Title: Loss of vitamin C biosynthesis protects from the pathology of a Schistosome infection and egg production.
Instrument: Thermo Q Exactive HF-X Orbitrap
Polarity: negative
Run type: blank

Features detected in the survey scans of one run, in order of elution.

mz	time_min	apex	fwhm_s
220.945	1.87	2.1e5	33
144.975	1.87	1.6e5	14
135.036	1.87	1.4e5	17
272.098	1.87	1.0e5	9
176.984	1.88	7.5e5	20
232.979	1.88	3.5e5	10
122.022	1.88	2.3e5	10
277.185	1.88	2.0e5	18
224.013	1.88	1.9e5	10
105.019	1.88	1.8e5	15
160.911	1.88	1.2e5	7
206.047	1.88	1.1e5	9
149.001	1.90	1.1e6	22
95.980	1.90	8.7e5	19
283.257	1.90	7.4e5	13
283.178	1.90	7.2e5	11
96.977	1.90	6.5e5	15
196.065	1.90	5.9e5	20
173.958	1.90	3.8e5	19
299.027	1.90	3.4e5	23
174.955	1.90	2.8e5	10
248.058	1.90	2.6e5	15
187.061	1.90	2.6e5	28
94.964	1.90	2.3e5	23
123.012	1.90	2.2e5	8
194.940	1.90	2.0e5	15
188.939	1.90	1.5e5	6
248.054	1.90	1.3e5	18
135.057	1.90	1.3e5	18
78.967	1.90	1.3e5	18
300.493	1.90	1.3e5	10
128.043	1.90	1.2e5	16
255.226	1.92	1.3e6	21
154.947	1.92	1.1e6	14
186.974	1.92	6.5e5	11
169.017	1.92	6.0e5	22
295.226	1.92	4.9e5	8
109.996	1.92	4.2e5	13
355.168	1.92	3.8e5	5
385.179	1.92	3.6e5	15
94.998	1.92	3.4e5	19
167.020	1.92	3.4e5	26
163.062	1.92	3.1e5	10
90.986	1.92	2.7e5	11
254.961	1.92	2.6e5	14
309.241	1.92	2.4e5	13
110.993	1.92	2.4e5	16
367.247	1.92	2.2e5	23
137.036	1.92	1.6e5	9
148.989	1.92	1.5e5	10
131.037	1.92	1.4e5	19
218.103	1.92	1.2e5	14
187.109	1.92	1.2e5	9
377.229	1.92	8.9e4	6
365.267	1.94	1.3e6	46
283.255	1.94	1.1e6	14
283.274	1.94	5.7e5	19
87.047	1.94	3.9e5	10
244.965	1.94	2.8e5	18
316.254	1.94	2.8e5	20
96.985	1.94	2.1e5	13
175.038	1.94	1.9e5	25
126.020	1.94	1.6e5	26
244.906	1.94	1.5e5	10
123.045	1.94	1.5e5	30
169.050	1.94	1.5e5	16
467.324	1.94	1.5e5	13
144.067	1.94	1.4e5	28
162.893	1.94	1.3e5	8
90.010	1.94	1.3e5	13
198.966	1.94	1.2e5	7
313.079	1.94	9.7e4	9
139.938	1.96	6.2e5	28
561.487	1.96	5.5e5	30
134.973	1.96	3.2e5	15
147.030	1.96	2.9e5	15
138.987	1.96	2.7e5	23
256.314	1.96	2.0e5	11
155.037	1.96	1.7e5	18
373.045	1.96	1.6e5	19
196.025	1.96	1.1e5	15
533.455	1.98	6.0e5	23
373.203	1.98	5.5e5	15
283.273	1.98	5.4e5	26
79.957	1.98	5.0e5	27
136.948	1.98	4.2e5	32
271.105	1.98	3.9e5	20
401.234	1.98	2.6e5	8
218.986	1.98	2.6e5	13
323.257	1.98	2.5e5	27
318.242	1.98	2.4e5	26
577.460	1.98	2.1e5	19
248.080	1.98	2.0e5	23
346.273	1.98	1.3e5	14
141.048	1.98	1.2e5	15
198.158	1.98	1.2e5	11
77.869	1.98	9.8e4	21
317.251	2.00	9.3e5	54
353.210	2.00	7.1e5	48
283.351	2.00	6.4e5	26
